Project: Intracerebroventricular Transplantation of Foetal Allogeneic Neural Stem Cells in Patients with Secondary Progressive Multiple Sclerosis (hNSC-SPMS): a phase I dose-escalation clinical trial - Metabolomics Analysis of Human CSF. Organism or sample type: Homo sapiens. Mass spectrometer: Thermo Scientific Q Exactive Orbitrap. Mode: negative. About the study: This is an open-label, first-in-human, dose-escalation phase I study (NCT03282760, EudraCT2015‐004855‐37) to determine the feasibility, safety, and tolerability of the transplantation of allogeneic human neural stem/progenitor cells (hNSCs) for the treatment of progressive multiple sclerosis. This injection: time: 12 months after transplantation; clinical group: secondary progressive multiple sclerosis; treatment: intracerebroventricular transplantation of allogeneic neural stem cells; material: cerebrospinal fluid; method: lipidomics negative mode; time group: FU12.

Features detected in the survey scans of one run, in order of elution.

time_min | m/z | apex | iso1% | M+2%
3.56 | 210.9310 | 9.4e3 | - | -
3.56 | 548.4254 | 1.3e4 | - | -
3.56 | 211.9290 | 1.1e4 | - | -
3.56 | 190.8587 | 9.8e3 | - | -
3.57 | 647.1083 | 9.4e3 | - | -
3.57 | 221.0669 | 9.1e3 | - | -
3.57 | 223.1198 | 1.1e4 | - | -
3.57 | 229.1443 | 1.1e4 | - | -
3.57 | 187.1082 | 1.1e4 | - | -
3.57 | 199.0458 | 1.1e4 | - | -
3.57 | 432.1243 | 1.1e4 | - | -
3.57 | 259.1219 | 1.0e4 | - | -
3.57 | 346.0015 | 7.3e3 | - | -
3.58 | 871.6930 | 2.2e4 | 67 | -
3.58 | 567.2969 | 9.8e3 | - | -
3.59 | 174.0013 | 2.2e4 | - | -
3.60 | 216.8803 | 1.2e4 | - | -
3.60 | 245.8950 | 1.0e4 | - | -
3.60 | 147.0554 | 8.7e3 | - | -
3.60 | 582.1048 | 8.5e3 | - | -
3.60 | 162.0188 | 8.3e3 | - | -
3.60 | 321.0506 | 8.0e3 | - | -
3.60 | 220.0138 | 8.0e3 | - | -
3.60 | 627.5212 | 1.7e4 | - | -
3.60 | 242.1399 | 1.1e4 | - | -
3.60 | 194.1181 | 1.0e4 | - | -
3.60 | 425.2765 | 8.1e3 | - | -
3.61 | 270.2524 | 1.1e4 | - | -
3.61 | 175.1333 | 8.6e3 | - | -
3.62 | 200.1733 | 1.1e4 | - | -
3.62 | 171.0141 | 9.8e3 | - | -
3.62 | 302.1976 | 8.5e3 | - | -
3.62 | 231.0904 | 1.0e4 | - | -
3.62 | 245.1509 | 8.9e3 | - | -
3.62 | 240.1607 | 8.7e3 | - | -
3.62 | 527.2556 | 8.2e3 | - | -
3.62 | 177.9811 | 8.1e3 | - | -
3.63 | 605.4468 | 1.7e4 | - | -
3.64 | 156.1021 | 1.4e4 | - | -
3.64 | 173.0813 | 1.0e4 | - | -
3.64 | 139.0502 | 9.5e3 | - | -
3.64 | 196.1086 | 9.4e3 | - | -
3.64 | 279.0397 | 9.4e3 | - | -
3.64 | 275.0455 | 8.6e3 | - | -
3.65 | 779.5179 | 1.3e4 | - | -
3.65 | 341.2083 | 1.0e4 | - | -
3.66 | 783.5489 | 1.0e4 | - | -
3.66 | 142.0863 | 1.0e4 | - | -
3.66 | 267.1355 | 8.6e3 | - | -
3.66 | 321.0507 | 8.5e3 | - | -
3.66 | 152.0819 | 8.2e3 | - | -
3.66 | 187.1334 | 6.9e3 | - | -
3.66 | 655.5528 | 3.3e4 | 45 | -
3.66 | 596.1020 | 9.3e3 | - | -
3.66 | 184.1337 | 8.5e3 | - | -
3.67 | 617.4829 | 5.8e4 | 45 | -
3.67 | 485.0037 | 7.6e3 | - | -
3.68 | 195.0771 | 1.1e4 | - | -
3.68 | 403.0005 | 9.3e3 | - | -
3.68 | 177.0663 | 7.1e3 | - | -
3.69 | 218.9990 | 1.1e4 | - | -
3.69 | 169.0862 | 1.0e4 | - | -
3.69 | 723.5644 | 8.6e3 | - | -
3.69 | 567.0069 | 7.7e3 | - | -
3.70 | 779.5726 | 1.3e4 | - | -
3.70 | 215.0926 | 9.3e3 | - | -
3.70 | 756.5301 | 9.1e3 | - | -
3.70 | 175.0869 | 8.9e3 | - | -
3.70 | 449.0984 | 7.8e3 | - | -
3.70 | 702.5448 | 3.7e4 | 47 | -
3.70 | 171.0767 | 1.2e4 | - | -
3.71 | 683.5840 | 3.0e4 | 48 | -
3.71 | 146.0813 | 1.2e4 | - | -
3.71 | 262.1563 | 9.8e3 | - | -
3.71 | 196.1087 | 7.6e3 | - | -
3.72 | 782.5475 | 1.7e4 | - | -
3.72 | 361.0124 | 9.1e3 | - | -
3.72 | 473.2187 | 7.8e3 | - | -
3.72 | 357.1416 | 7.2e3 | - | -
3.72 | 145.0860 | 1.1e4 | - | -
3.72 | 468.2895 | 1.0e4 | - | -
3.72 | 418.1960 | 9.7e3 | - | -
3.72 | 265.1560 | 9.5e3 | - | -
3.72 | 204.1238 | 8.1e3 | - | -
3.73 | 673.5637 | 1.4e4 | - | -
3.73 | 683.1730 | 7.3e3 | - | -
3.74 | 779.5184 | 1.2e4 | - | -
3.74 | 236.9772 | 1.2e4 | - | -
3.74 | 167.0193 | 8.9e3 | - | -
3.74 | 188.0824 | 8.0e3 | - | -
3.74 | 475.3840 | 7.3e3 | - | -
3.74 | 425.2766 | 6.9e3 | - | -
3.74 | 687.5795 | 1.0e5 | 60 | -
3.74 | 704.5691 | 6.5e4 | 52 | -
3.74 | 747.5465 | 1.4e4 | - | -
3.74 | 567.0064 | 9.8e3 | - | -
3.74 | 223.3752 | 9.0e3 | - | -
3.75 | 761.5614 | 7.9e4 | 59 | -
3.75 | 755.5279 | 1.5e4 | - | -
3.75 | 279.0396 | 8.5e3 | - | -
